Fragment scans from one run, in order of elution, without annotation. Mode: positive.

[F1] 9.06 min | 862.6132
117.092 100
175.133 64
233.176 50
215.147 35
273.182 32
186.123 31
115.077 21
331.230 20
176.136 17
244.164 17
389.255 16
291.217 16
302.213 14
360.252 13
302.710 12
407.310 10
860.587 10
152.086 10

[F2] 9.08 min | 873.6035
873.601 100
871.575 79
593.273 29
533.253 19
871.126 15
594.279 11
534.252 9
870.563 7
460.225 6
592.268 6
459.217 5
175.133 5
871.484 5

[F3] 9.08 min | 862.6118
117.090 100
175.134 54
186.126 47
215.148 43
233.173 42
291.213 32
389.248 19
273.188 18
302.207 16
330.219 15
331.229 14
853.589 14
563.372 13
621.422 13
244.167 12
371.244 11
81.033 11
505.333 11

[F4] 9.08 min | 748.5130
748.516 100
117.091 31
746.529 20
745.197 16
746.028 14
99.080 13
745.515 13
175.132 13
745.838 13
87.045 12
166.131 11
273.190 11
233.175 9
447.292 8
744.842 8
186.127 8
137.109 7
101.096 7

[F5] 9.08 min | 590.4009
587.550 100
588.550 48
590.406 41
310.311 7
117.090 4

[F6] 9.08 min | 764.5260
764.528 100
762.868 23
117.092 16
762.503 15
762.542 14
762.193 12
438.285 10
761.867 10
267.176 9
737.512 8
467.309 8
719.498 8
621.416 7
101.074 7
305.873 7
554.361 7
389.254 7
233.174 6

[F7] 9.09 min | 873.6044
873.603 100
871.575 47
593.276 27
871.130 19
533.258 17
594.280 11
534.253 8
592.270 6
117.090 6
870.566 4
461.229 4
175.134 4
459.221 3
870.613 2
520.246 2
595.280 2
870.110 2
233.173 2

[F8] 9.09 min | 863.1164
117.091 100
175.132 85
233.178 68
273.190 62
244.166 53
115.078 36
291.223 27
81.029 25
186.128 24
215.144 22
447.295 21
387.239 18
99.079 15
581.424 15
302.207 14
157.104 14
176.128 14
860.593 13

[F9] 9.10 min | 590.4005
587.548 100
590.403 69
588.552 45
283.266 6
117.091 6
310.308 6
309.326 5

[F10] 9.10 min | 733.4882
733.492 100
731.026 45
731.519 40
117.091 34
206.142 19
233.175 13
157.120 12
177.116 9
710.461 9
438.296 8
101.095 8
87.046 8
273.183 7
99.080 7
139.067 7
159.140 6
238.156 6
295.203 6

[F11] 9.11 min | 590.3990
587.549 100
590.403 71
588.554 48
587.491 11
588.893 8
117.087 5
233.178 5

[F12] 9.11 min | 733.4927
733.492 100
731.014 39
731.519 25
175.133 15
99.083 10
304.898 9
264.175 9
447.299 8
427.269 7
81.032 7
157.126 6
293.203 6
331.209 6
337.102 6
115.076 5
269.921 5
97.069 5
322.720 5

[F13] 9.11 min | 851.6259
117.091 100
233.175 68
175.133 33
99.081 29
291.218 20
262.194 20
808.000 19
349.257 19
115.075 17
101.095 15
166.125 15
108.086 14
146.115 14
204.158 13
851.638 12
204.137 12
848.664 10
816.578 9

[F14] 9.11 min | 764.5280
764.530 100
762.872 18
117.093 10
762.520 8
438.290 7
215.144 7
175.134 7
762.187 7
583.406 6
81.032 6
273.184 6
761.869 5
325.222 5
447.300 4
87.043 4
554.875 4
737.494 4
186.127 4

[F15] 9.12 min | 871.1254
593.276 100
871.128 89
533.258 69
594.280 49
592.275 27
534.263 26
117.090 19
459.219 17
461.240 15
460.223 13
505.221 12
337.112 9
505.330 9
853.590 8
621.418 8
595.289 8
868.683 7
737.506 7

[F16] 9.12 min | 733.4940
733.490 100
731.018 17
731.503 17
235.167 14
157.123 13
117.090 10
206.141 10
731.549 10
99.078 9
108.084 8
730.716 8
87.047 8
689.440 7
115.077 7
647.487 7
730.609 6
101.098 6
429.278 5

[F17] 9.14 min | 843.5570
843.557 100
841.577 57
87.043 18
841.066 18
841.701 16
841.237 12
821.051 9
117.095 9
841.957 9
115.075 8
840.239 8
820.558 8
338.112 7
337.105 6
203.132 6
840.903 6
262.251 5
496.341 5

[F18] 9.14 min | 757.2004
447.297 100
247.831 99
117.091 94
505.339 91
467.311 89
186.128 79
554.374 78
175.132 72
525.350 70
496.335 66
157.123 60
233.177 60
438.293 54
87.043 53
267.176 47
754.628 47
371.234 46
409.268 43

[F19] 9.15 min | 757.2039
99.079 100
525.354 76
496.332 69
467.305 62
305.871 60
737.506 60
175.133 56
117.091 55
583.401 55
679.462 55
267.179 53
467.811 51
389.249 50
380.245 49
101.097 47
505.330 47
233.174 45
313.200 44

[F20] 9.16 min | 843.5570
843.556 100
841.576 31
841.080 24
87.044 13
841.914 11
821.060 7
820.554 6
841.675 6
337.109 4
203.127 3
840.903 3
841.247 3
200.121 3
263.258 3
81.032 2
821.533 2
689.457 2
399.234 2

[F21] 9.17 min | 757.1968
117.090 100
175.132 72
87.044 68
447.294 50
409.271 50
563.376 47
380.247 44
505.332 38
233.177 38
389.250 37
371.244 35
99.080 34
157.119 34
525.354 32
679.459 30
467.304 30
244.165 30
331.207 30

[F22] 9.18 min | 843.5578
843.559 100
841.581 31
841.084 26
87.044 11
820.557 9
821.059 7
840.900 5
841.667 5
821.563 4
841.915 4
337.101 3
175.136 2
840.257 2
822.054 2
287.186 2
117.090 2
145.083 2
338.104 2

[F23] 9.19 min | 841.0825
841.080 100
87.045 43
821.059 25
117.090 15
838.602 13
820.556 12
839.109 11
115.074 11
791.537 9
229.142 8
203.129 8
175.132 7
797.561 6
792.048 6
661.630 6
821.559 6
763.493 5
839.350 5

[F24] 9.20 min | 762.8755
762.871 100
117.092 55
87.044 46
101.070 42
101.096 36
761.220 35
467.817 35
438.293 32
157.122 27
175.134 27
496.333 27
737.498 26
247.835 24
621.416 23
679.453 22
760.538 22
429.279 21
760.062 20

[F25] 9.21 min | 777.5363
777.534 100
87.044 19
475.297 9
81.030 9
293.706 7
775.077 7
776.029 7
773.543 6
775.556 6
775.622 5
621.413 5
495.336 5
307.688 5
337.122 5
505.344 5
184.074 5
301.189 5
333.195 5

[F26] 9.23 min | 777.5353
777.534 100
775.052 16
87.044 11
441.303 11
99.082 11
775.570 7
774.581 6
738.495 6
775.621 6
447.293 6
525.336 6
505.339 6
215.162 5
371.253 5
157.119 5
344.908 5
284.874 5
186.122 5

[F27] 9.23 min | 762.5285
762.518 100
99.081 38
438.292 30
760.538 29
87.045 27
157.121 27
175.134 25
81.031 24
101.096 20
621.416 19
505.338 19
215.138 18
438.788 17
467.311 16
525.348 16
233.175 16
101.070 16
264.188 15

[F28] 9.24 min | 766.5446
764.529 100
764.195 82
764.861 64
763.012 18
763.518 16
763.207 10
157.123 10
762.519 9
763.851 8
99.080 7
117.092 7
762.869 6
438.288 4
764.023 4

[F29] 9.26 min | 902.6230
902.626 100
900.148 14
900.646 14
117.089 6
899.672 6
87.044 5
898.658 5
621.423 4
899.639 4
215.137 4
262.196 3
735.495 3
900.929 3
737.508 3
814.543 3
900.570 3
816.038 3
149.101 2

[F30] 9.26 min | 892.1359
117.090 100
175.135 83
244.168 57
186.124 45
233.174 43
273.183 37
291.216 34
302.209 25
176.136 24
889.661 21
447.291 21
888.621 21
243.164 20
255.156 19
505.333 18
215.146 18
331.734 18
677.461 18

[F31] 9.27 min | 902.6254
902.625 100
900.655 25
900.147 18
117.091 4
899.639 3
175.134 3
899.167 3
115.076 3
87.045 3
898.919 2
337.111 2
99.078 2
244.167 2
899.287 2
899.572 2
587.549 2
900.051 2
193.106 2

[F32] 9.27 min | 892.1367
117.090 100
186.126 82
233.173 50
175.132 50
273.186 43
244.166 38
302.211 28
291.222 25
159.140 23
360.256 22
87.043 19
200.121 16
447.293 15
539.232 15
661.490 15
677.463 15
275.915 15
889.688 15

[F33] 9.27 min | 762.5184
762.520 100
117.091 30
157.122 25
760.528 23
760.035 22
467.314 20
175.133 18
99.083 17
101.072 17
233.173 16
525.363 16
438.289 15
738.513 14
409.271 13
108.087 13
737.508 13
563.391 12
447.299 12

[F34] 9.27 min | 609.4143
609.413 100
117.091 12
607.536 11
101.091 8
553.544 8
244.172 7
175.135 7
186.123 7
446.287 6
186.106 6
247.155 6
365.138 6
146.116 5
607.399 5
301.203 5
267.152 5
302.218 5
238.025 4

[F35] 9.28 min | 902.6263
902.626 100
900.146 23
900.648 17
899.628 5
899.705 4
233.176 4
816.067 4
117.089 4
175.132 3
244.164 3
643.525 2
87.044 2
898.704 2
157.126 2
186.127 2
900.005 2
900.725 2
900.261 2

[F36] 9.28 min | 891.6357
117.091 100
175.132 41
273.188 35
233.177 25
887.608 18
291.218 18
244.166 15
389.247 14
215.143 14
889.717 12
889.665 11
87.041 11
563.374 11
115.078 11
302.713 11
360.258 10
302.213 10
621.419 10

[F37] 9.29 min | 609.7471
609.750 100
156.101 13
607.526 11
81.032 11
117.092 11
215.151 10
100.084 8
505.323 7
200.116 6
607.408 6
602.100 6
280.272 6
175.134 6
267.172 6
247.828 5
233.166 5
397.376 5
606.491 5

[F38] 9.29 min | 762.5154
762.516 100
760.030 31
760.537 31
157.124 28
87.044 18
679.462 18
117.090 17
81.030 15
351.224 14
325.219 14
496.331 14
264.178 14
563.381 14
233.173 13
505.336 13
757.555 12
487.324 11
447.289 11

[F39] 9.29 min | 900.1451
900.150 100
898.192 31
897.699 30
896.721 25
117.089 23
895.698 22
841.577 20
175.129 18
621.428 14
233.176 13
841.229 13
737.502 13
814.579 11
603.259 10
644.542 10
563.355 10
762.506 9
270.711 9

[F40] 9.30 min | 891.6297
117.091 100
175.133 75
233.176 58
215.145 34
186.123 32
244.165 30
302.207 27
273.188 27
889.673 20
99.080 20
291.212 15
505.344 14
887.593 13
891.640 13
888.091 12
81.031 12
101.097 12
302.710 11

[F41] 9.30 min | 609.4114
609.416 100
117.093 10
273.236 6
602.094 6
563.376 5
248.167 5
255.161 5
87.045 5
528.341 5
438.285 5
101.095 5
99.078 4
606.409 4
389.248 4
244.164 4
233.188 4
603.972 4
604.868 4

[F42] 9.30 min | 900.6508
900.651 100
117.093 29
897.691 23
175.130 21
81.031 21
898.696 20
899.136 15
896.704 14
389.249 14
447.297 14
795.540 13
340.239 12
233.180 11
891.648 11
620.413 11
677.449 10
898.165 10
256.158 10

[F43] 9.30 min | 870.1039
593.277 100
533.256 94
870.098 92
710.659 73
692.657 51
87.044 48
711.672 41
262.255 36
280.266 34
594.280 34
849.570 27
850.080 26
309.277 25
592.264 25
534.251 22
298.269 21
459.218 18
867.624 18

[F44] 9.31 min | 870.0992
710.667 100
870.103 76
593.275 75
711.667 41
533.255 37
594.286 37
692.654 33
592.271 27
87.044 26
849.575 23
280.265 22
868.130 19
117.092 19
203.128 19
207.129 18
459.214 14
850.078 13
534.257 12

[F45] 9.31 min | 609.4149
609.415 100
267.187 10
81.031 8
302.214 8
87.046 7
186.123 6
215.143 6
409.278 6
606.426 6
273.193 6
447.296 5
291.218 5
563.383 5
313.203 5
371.250 4
117.089 4
206.139 4
157.123 4

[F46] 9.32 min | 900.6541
900.651 100
175.130 31
117.089 26
737.504 24
899.137 20
561.363 15
735.502 14
563.378 13
244.165 13
898.677 12
99.082 12
233.170 11
213.109 11
679.458 11
738.508 10
123.061 10
171.121 9
891.637 9

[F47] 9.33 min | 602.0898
186.126 100
447.295 57
117.093 54
599.394 43
331.209 42
244.166 31
215.149 29
267.176 28
351.222 26
544.355 26
99.081 25
116.078 25
340.236 23
545.884 21
81.029 21
273.189 21
240.890 20
247.815 20

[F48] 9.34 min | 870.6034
593.274 100
870.602 95
87.045 78
533.253 66
710.676 55
849.588 44
850.088 36
711.670 32
594.280 31
592.277 30
262.252 27
867.606 24
692.670 23
712.677 22
534.255 21
117.094 21
309.278 18
850.574 18

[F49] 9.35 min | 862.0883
87.045 100
117.094 21
200.124 19
258.161 19
261.171 15
203.128 14
316.200 12
157.121 12
99.082 8
234.183 7
145.085 7
101.096 6
287.182 6
860.250 6
591.369 6
777.538 6
337.108 6
175.128 6

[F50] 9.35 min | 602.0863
117.091 100
599.394 98
447.299 72
186.128 69
81.032 65
287.186 62
99.081 56
244.165 48
365.147 45
409.770 44
302.222 42
379.241 40
175.131 39
389.250 36
88.054 36
400.273 36
505.324 36
409.274 35

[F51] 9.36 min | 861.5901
87.044 100
229.141 28
203.127 24
117.090 22
287.690 16
319.209 15
287.184 14
200.124 13
858.610 12
258.162 11
417.245 11
341.190 11
215.145 10
233.173 10
284.701 10
316.217 10
457.284 10
231.162 9

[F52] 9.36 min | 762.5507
117.090 100
175.132 60
305.874 54
737.510 54
467.311 53
679.461 51
99.081 48
496.329 44
344.899 40
447.293 39
81.031 38
409.266 36
233.180 32
554.873 30
563.369 30
621.414 29
363.919 27
467.806 27

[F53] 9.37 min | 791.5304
791.533 100
87.042 32
293.714 30
789.064 29
190.905 27
115.074 26
747.484 25
789.549 24
748.491 22
236.170 18
788.538 17
206.140 16
253.856 15
419.236 15
165.119 15
787.541 14
311.290 14
526.719 14

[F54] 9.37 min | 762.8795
737.514 100
438.280 95
762.881 83
117.092 81
679.454 72
467.305 65
505.346 56
563.378 55
331.207 53
525.355 50
641.934 45
467.803 44
291.217 41
101.070 38
661.456 38
157.121 37
496.324 36
267.172 35

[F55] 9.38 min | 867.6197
593.275 100
533.256 84
87.044 67
117.093 31
710.659 29
534.251 29
592.270 28
849.588 23
244.168 18
866.076 18
291.229 17
850.079 17
865.686 17
459.209 16
863.571 16
864.564 16
461.220 15
820.552 14

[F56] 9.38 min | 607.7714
604.413 100
286.859 41
247.835 38
233.169 36
389.261 34
175.135 33
206.146 28
264.302 25
255.167 24
257.114 24
267.141 24
605.407 24
302.214 23
515.198 23
117.091 23
506.349 22
538.594 22
603.078 22

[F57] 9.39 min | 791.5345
791.540 100
789.562 51
99.081 47
81.031 39
747.499 25
371.238 21
769.019 19
311.286 18
739.510 18
769.533 18
333.294 18
115.073 18
175.135 18
233.176 17
460.080 17
737.508 16
190.901 16
788.590 15

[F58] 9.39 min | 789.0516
786.014 100
786.543 69
789.046 60
785.517 50
787.350 36
87.043 35
787.051 34
157.120 32
117.093 31
787.544 28
81.034 26
787.206 25
785.632 24
365.137 23
118.093 23
311.301 21
747.488 20
343.173 20

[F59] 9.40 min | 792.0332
792.039 100
311.297 33
789.055 33
790.056 28
789.539 23
235.168 20
157.122 17
99.083 15
175.131 14
768.524 14
769.517 13
789.626 13
264.186 13
312.287 13
185.118 10
748.491 10
305.223 10
291.224 10

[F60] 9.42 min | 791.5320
791.537 100
789.067 28
789.558 18
87.046 14
747.497 13
157.122 12
175.135 9
787.545 8
81.032 8
311.291 7
788.537 7
206.143 6
99.078 5
353.355 5
177.128 5
302.299 5
295.185 5
264.189 5

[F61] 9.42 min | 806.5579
806.555 100
804.686 14
87.045 13
81.030 12
804.607 11
117.088 11
371.243 10
803.616 9
786.032 9
157.122 9
804.099 9
621.401 9
325.277 8
545.859 8
115.076 7
375.931 7
297.704 6
408.261 6

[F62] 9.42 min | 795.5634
792.034 100
793.509 59
791.537 55
792.536 52
235.163 23
795.558 20
793.041 19
793.437 16
768.526 15
233.180 12
311.289 11
157.120 10
190.897 10
117.090 10
175.134 9
264.186 9
689.443 9
769.026 9

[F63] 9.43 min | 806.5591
806.556 100
804.584 20
804.085 12
117.091 9
803.207 9
802.874 8
101.066 8
177.122 7
727.478 6
99.078 6
323.894 6
802.607 6
786.984 6
101.080 5
803.607 5
81.031 5
233.181 5
141.911 5

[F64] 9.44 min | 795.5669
792.037 100
791.532 58
793.493 50
792.534 33
793.031 18
157.122 16
264.183 14
99.083 14
81.030 13
117.092 12
293.205 11
747.490 10
206.144 9
215.163 9
233.179 9
793.400 8
190.901 7
768.526 6

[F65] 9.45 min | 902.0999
902.104 100
899.632 25
900.125 23
899.125 23
879.103 13
87.045 12
878.593 10
899.280 7
157.126 5
898.162 5
899.942 4
175.132 4
898.954 4
534.341 4
264.172 3
389.254 3
117.088 3
879.594 3

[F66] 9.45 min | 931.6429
931.651 100
929.171 25
929.673 23
337.103 12
117.088 6
928.643 5
880.932 5
880.587 5
928.149 5
197.121 5
215.151 4
184.999 4
365.192 4
895.407 4
764.541 3
761.597 3
779.557 3
875.933 3

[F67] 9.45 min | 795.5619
792.037 100
793.490 88
792.544 67
791.537 51
793.029 43
235.162 28
157.121 25
793.578 17
206.140 15
99.084 13
291.213 10
264.183 10
763.520 10
792.694 10
795.557 9
117.091 9
175.134 9
101.094 9

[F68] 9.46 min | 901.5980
901.600 100
899.622 37
899.119 23
87.044 19
878.591 7
117.091 5
879.102 4
899.267 4
879.607 3
898.988 3
175.131 3
101.097 3
157.122 3
203.128 3
880.090 3
879.575 2
898.684 2
900.034 2

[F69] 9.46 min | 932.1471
932.149 100
929.669 17
930.169 15
929.168 13
117.090 6
101.069 5
880.292 4
505.345 3
337.105 3
245.096 3
175.131 3
423.273 3
880.605 3
365.135 3
930.078 3
217.123 3
775.561 3
930.523 2

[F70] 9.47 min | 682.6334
365.136 100
337.107 41
682.636 23
366.138 23
298.276 14
338.107 13
664.621 12
680.619 10
262.251 10
280.266 8
679.560 7
367.146 7
679.470 7
628.760 6
679.419 6
665.617 6
680.487 6
680.540 5

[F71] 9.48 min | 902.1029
902.105 100
899.119 34
899.627 31
900.126 20
87.044 12
879.094 7
203.126 6
878.590 5
878.634 3
879.603 3
258.163 2
898.142 2
898.942 2
899.280 2
900.567 2
846.938 2
851.566 2
101.095 2

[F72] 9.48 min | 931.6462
931.646 100
929.675 12
929.171 10
175.133 5
117.090 5
928.166 5
615.538 4
928.655 4
255.157 3
447.295 2
186.121 2
215.139 2
337.106 2
365.135 2
880.945 2
233.172 2
505.329 2
929.845 2

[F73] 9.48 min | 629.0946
629.098 100
190.900 12
117.090 11
81.030 8
267.187 7
247.824 7
175.134 6
626.433 6
267.168 6
627.491 6
447.296 5
621.419 5
215.151 5
623.510 4
186.125 4
285.809 4
621.381 4
428.279 4

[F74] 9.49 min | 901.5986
901.600 100
899.622 24
899.125 23
87.043 13
879.107 10
878.593 10
337.106 3
879.607 3
815.046 3
117.090 2
203.128 2
258.160 2
145.088 2
841.902 2
899.983 2
157.123 2
175.131 2
898.948 2

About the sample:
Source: Homo sapiens
MS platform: maXis
Run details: material: feces
Study: Danone fermentation study
